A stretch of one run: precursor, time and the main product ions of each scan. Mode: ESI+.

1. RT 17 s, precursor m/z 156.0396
80.0490; 448 / 81.0470; 40 / 83.0609; 73 / 108.0429; 999 / 109.0464; 121 / 110.0694; 65 / 123.0549; 77 / 124.0605; 54 / 136.0367; 413 / 137.0393; 81

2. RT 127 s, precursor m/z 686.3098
226.1557; 55 / 244.1601; 220 / 301.1843; 154 / 398.2352; 999 / 399.2413; 151 / 539.9898; 56 / 622.0196; 51 / 686.3050; 535

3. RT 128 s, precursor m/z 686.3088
155.0787; 102 / 174.0537; 33 / 244.1605; 259 / 301.1847; 165 / 302.1852; 40 / 398.1887; 37 / 398.2337; 999 / 399.2357; 168 / 622.0207; 93 / 686.3061; 553

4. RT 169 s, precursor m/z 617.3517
253.1615; 179 / 393.9651; 163 / 399.2288; 113 / 413.9712; 93 / 455.9805; 140 / 475.9882; 166 / 477.9832; 288 / 539.9979; 662 / 558.0078; 279 / 617.3524; 999

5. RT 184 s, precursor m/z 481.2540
102.0523; 71 / 129.0997; 149 / 139.0858; 55 / 481.2557; 999

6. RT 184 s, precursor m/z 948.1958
227.0622; 363 / 245.0737; 280 / 288.1148; 212 / 301.1466; 131 / 316.1087; 999 / 317.1127; 121 / 387.1437; 739 / 388.1471; 195 / 486.2121; 121 / 948.1959; 207

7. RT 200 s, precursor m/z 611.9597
110.0700; 364 / 120.0808; 296 / 136.0745; 240 / 235.1175; 273 / 237.1193; 999 / 246.1749; 142 / 265.1139; 206 / 397.6809; 130 / 475.2345; 155 / 589.3150; 145

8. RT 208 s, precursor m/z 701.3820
129.1019; 80 / 622.0095; 31 / 643.9996; 95 / 701.3815; 999

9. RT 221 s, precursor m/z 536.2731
104.0518; 244 / 120.0791; 553 / 206.0962; 413 / 233.1613; 156 / 248.1563; 295 / 251.1169; 999 / 252.1206; 214 / 279.1114; 176 / 349.2010; 156 / 446.2538; 565

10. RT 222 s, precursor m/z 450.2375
425.2126; 30 / 447.2274; 187 / 447.7307; 86 / 448.2328; 56 / 450.2364; 999

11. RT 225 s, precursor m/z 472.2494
89.0598; 29 / 177.1082; 27 / 447.2297; 40 / 447.7313; 24 / 469.2392; 103 / 469.7386; 66 / 470.2517; 32 / 472.2509; 999

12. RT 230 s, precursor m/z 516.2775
89.0589; 16 / 133.0796; 18 / 144.0772; 19 / 177.1093; 20 / 262.1290; 12 / 513.2674; 92 / 513.7684; 60 / 514.2676; 13 / 514.7666; 20 / 516.2756; 999

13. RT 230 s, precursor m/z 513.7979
133.0825; 999 / 136.0728; 758 / 177.1113; 969

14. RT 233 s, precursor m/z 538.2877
89.0606; 17 / 133.0847; 51 / 144.0715; 23 / 177.1089; 24 / 513.2636; 18 / 535.2758; 83 / 535.7751; 62 / 536.2874; 21 / 538.2878; 999

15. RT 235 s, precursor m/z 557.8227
89.0600; 336 / 129.0994; 495 / 133.0844; 999 / 144.0741; 592

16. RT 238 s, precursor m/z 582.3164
89.0588; 239 / 102.0634; 71 / 124.0802; 78 / 133.0849; 452 / 146.0894; 55 / 155.0958; 51 / 177.1094; 270 / 579.3026; 84 / 579.8084; 54 / 582.3133; 999

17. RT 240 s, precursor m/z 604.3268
89.0608; 53 / 120.0793; 28 / 129.0993; 32 / 133.0837; 90 / 166.0876; 36 / 177.1092; 45 / 221.1354; 28 / 601.3298; 56 / 601.8333; 31 / 604.3259; 999

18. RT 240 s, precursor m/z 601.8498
89.0573; 437 / 102.0649; 330 / 124.0807; 369 / 133.0826; 999 / 155.0944; 313 / 177.1107; 567

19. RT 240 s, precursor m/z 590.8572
89.0609; 43 / 110.0688; 44 / 129.1007; 36 / 133.0822; 54 / 177.1110; 41 / 343.1593; 999 / 344.1634; 205 / 466.2277; 108 / 467.2346; 130 / 468.2391; 41

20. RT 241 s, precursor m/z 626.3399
144.0750; 31 / 478.9815; 35 / 540.9997; 111 / 559.0107; 32 / 622.0195; 48 / 623.0224; 999 / 623.3301; 35 / 624.0243; 241 / 626.3410; 643

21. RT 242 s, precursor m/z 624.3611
477.9822; 40 / 539.9990; 110 / 558.0087; 39 / 622.0201; 999

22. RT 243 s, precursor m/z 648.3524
89.0586; 30 / 120.0776; 34 / 129.1029; 40 / 133.0856; 38 / 136.0744; 43 / 144.0743; 47 / 177.1078; 30 / 645.3416; 62 / 645.8397; 45 / 648.3529; 999

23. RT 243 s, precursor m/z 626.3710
478.9832; 35 / 539.9992; 50 / 540.9988; 101 / 559.0058; 38 / 622.0216; 66 / 623.0228; 999 / 624.0239; 283

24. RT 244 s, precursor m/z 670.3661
89.0579; 31 / 120.0791; 40 / 129.1000; 30 / 133.0842; 33 / 144.0763; 30 / 166.0862; 31 / 177.1103; 46 / 667.3621; 60 / 667.8569; 51 / 670.3653; 999

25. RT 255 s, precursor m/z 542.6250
89.0585; 131 / 117.0876; 50 / 133.0840; 316 / 144.0741; 127 / 177.1102; 166 / 221.1356; 47 / 277.0908; 47 / 540.6199; 619 / 540.9523; 419 / 542.6234; 999

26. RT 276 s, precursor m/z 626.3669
89.0590; 84 / 102.0663; 62 / 124.0788; 82 / 133.0836; 149 / 144.0752; 56 / 177.1100; 90 / 541.0015; 116 / 622.0221; 57 / 623.0223; 999 / 624.0226; 268

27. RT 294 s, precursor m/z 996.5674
89.0596; 450 / 102.0665; 225 / 124.0780; 235 / 133.0840; 999 / 144.0740; 213 / 146.0925; 294 / 166.0865; 226 / 177.1093; 533 / 188.1016; 171 / 996.5536; 572

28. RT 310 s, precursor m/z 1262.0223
204.1309; 622 / 314.1118; 694 / 326.1673; 999 / 454.2248; 544 / 631.3317; 613 / 741.3129; 708 / 794.3937; 880 / 907.4741; 985 / 1020.5629; 935 / 1091.5916; 774

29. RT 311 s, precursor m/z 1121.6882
120.0796; 703 / 136.0732; 678 / 204.1303; 533 / 314.1127; 628 / 315.1238; 580 / 326.1660; 999 / 454.2216; 563 / 794.3911; 823 / 907.4728; 734 / 1020.5606; 546

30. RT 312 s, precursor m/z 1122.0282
120.0788; 848 / 136.0737; 738 / 314.1130; 602 / 315.1251; 556 / 326.1657; 999 / 454.2259; 580 / 794.3903; 839 / 907.4731; 682 / 1020.5571; 771 / 1091.5942; 657

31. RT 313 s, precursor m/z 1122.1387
120.0795; 743 / 136.0733; 999 / 183.1470; 650 / 315.1224; 670 / 326.1668; 981 / 525.2595; 519 / 794.3894; 860 / 907.4781; 526 / 1020.5603; 538 / 1091.5942; 598

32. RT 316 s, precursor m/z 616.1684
475.9865; 13 / 477.9825; 11 / 498.1430; 15 / 539.9956; 30 / 555.1593; 28 / 557.1556; 305 / 558.1586; 120 / 559.1589; 26 / 614.1704; 58 / 616.1671; 999

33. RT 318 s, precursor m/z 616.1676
477.9831; 15 / 498.1400; 14 / 539.9976; 19 / 555.1600; 23 / 557.1541; 372 / 558.1592; 140 / 559.1584; 21 / 614.1721; 61 / 616.1674; 999

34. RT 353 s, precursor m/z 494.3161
86.0944; 48 / 104.1059; 198 / 124.9965; 70 / 184.0704; 999 / 185.0739; 64 / 311.2522; 64 / 476.3098; 35 / 494.3147; 174

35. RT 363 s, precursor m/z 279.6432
104.1044; 286 / 112.9884; 259 / 124.9977; 362 / 130.9987; 202 / 136.9288; 330 / 154.9396; 194 / 162.9434; 318 / 180.9541; 308 / 184.0702; 999 / 198.9640; 160

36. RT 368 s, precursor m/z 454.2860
109.0992; 34 / 282.2739; 171 / 313.2686; 999 / 314.2736; 192

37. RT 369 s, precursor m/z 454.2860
155.0086; 51 / 282.2730; 155 / 313.2689; 999 / 314.2721; 235

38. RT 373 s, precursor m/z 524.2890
88.0380; 55 / 124.9968; 56 / 155.0073; 102 / 173.0177; 121 / 184.0708; 999 / 185.0727; 71 / 265.2496; 59 / 339.2838; 939 / 340.2880; 239 / 352.2776; 150

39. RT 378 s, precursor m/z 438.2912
155.0079; 70 / 266.2801; 999 / 267.2829; 211 / 284.2913; 218 / 285.2944; 49 / 364.2558; 70 / 420.2813; 48 / 438.2920; 70

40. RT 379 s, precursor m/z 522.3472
86.0955; 33 / 104.1058; 212 / 124.9973; 56 / 184.0703; 999 / 185.0738; 60 / 339.2840; 46 / 504.3370; 49 / 522.3469; 215

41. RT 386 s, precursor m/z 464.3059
155.0069; 91 / 292.2945; 999 / 293.2978; 216 / 294.3002; 35 / 310.3038; 260 / 311.3107; 75 / 390.2703; 92 / 391.2746; 34 / 446.2950; 63 / 464.3061; 140

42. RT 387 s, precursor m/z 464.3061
155.0062; 83 / 292.2964; 999 / 293.2967; 251 / 310.3025; 230 / 311.3111; 128 / 390.2675; 76 / 446.2950; 69

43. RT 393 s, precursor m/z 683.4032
89.0606; 19 / 102.0659; 28 / 133.0830; 61 / 177.1096; 43 / 247.2041; 82 / 291.2245; 26 / 451.2222; 21 / 680.3941; 50 / 680.8981; 29 / 683.3966; 999

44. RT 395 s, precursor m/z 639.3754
89.0584; 47 / 133.0843; 33 / 144.0768; 36 / 602.0112; 31 / 636.3647; 53 / 637.3701; 29 / 639.3717; 999

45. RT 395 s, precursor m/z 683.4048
133.0866; 55 / 617.3434; 68 / 683.3975; 999

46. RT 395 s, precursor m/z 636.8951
133.0854; 999 / 247.1985; 965 / 451.2214; 779

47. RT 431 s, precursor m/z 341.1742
84.9583; 47 / 183.0281; 37 / 193.0485; 53 / 211.0648; 53 / 223.0604; 52 / 241.0681; 44 / 341.1734; 999

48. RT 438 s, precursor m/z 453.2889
95.0831; 42 / 112.9982; 393 / 131.0099; 48 / 169.0237; 528 / 341.2992; 999 / 342.3043; 144

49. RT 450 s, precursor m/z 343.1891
104.9979; 32 / 110.9741; 25 / 167.0305; 20 / 171.0303; 23 / 183.0304; 23 / 193.0535; 23 / 201.0422; 28 / 223.0574; 23 / 263.0926; 46 / 343.1884; 999

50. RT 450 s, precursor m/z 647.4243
343.1898; 999 / 344.1929; 229 / 361.1999; 256 / 362.2020; 62 / 645.4076; 37

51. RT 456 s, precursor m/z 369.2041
128.9844; 92 / 161.0111; 42 / 251.0915; 77 / 269.1035; 48 / 369.2042; 999

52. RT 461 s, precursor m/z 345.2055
110.9755; 51 / 231.0855; 51 / 345.2045; 999

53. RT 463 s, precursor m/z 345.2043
152.9971; 55 / 283.1186; 56 / 345.2051; 999

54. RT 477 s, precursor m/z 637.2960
147.1159; 75 / 239.0427; 72 / 337.0203; 260 / 393.0815; 506 / 394.0857; 85 / 525.1714; 256 / 526.1791; 115 / 581.2338; 999 / 582.2381; 356 / 637.2970; 378

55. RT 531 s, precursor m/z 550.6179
282.2776; 46 / 296.2531; 61 / 548.5986; 91 / 550.6198; 999

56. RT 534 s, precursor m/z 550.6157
298.3409; 56 / 548.6017; 52 / 550.6199; 999

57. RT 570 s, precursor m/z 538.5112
252.2654; 115 / 264.2644; 999 / 265.2682; 212 / 282.2741; 171 / 283.2772; 52

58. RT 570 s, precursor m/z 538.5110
252.2643; 109 / 264.2645; 999 / 265.2674; 208 / 282.2746; 169 / 283.2775; 36 / 520.5016; 31

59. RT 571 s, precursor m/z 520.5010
252.2642; 116 / 264.2645; 999 / 265.2680; 220 / 282.2758; 181

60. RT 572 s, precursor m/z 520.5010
252.2642; 125 / 264.2641; 999 / 265.2674; 236 / 282.2745; 178 / 283.2767; 33

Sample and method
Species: Homo sapiens
MS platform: impact
Material: intestinal biopsy
Clinical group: inflammatory bowel disease
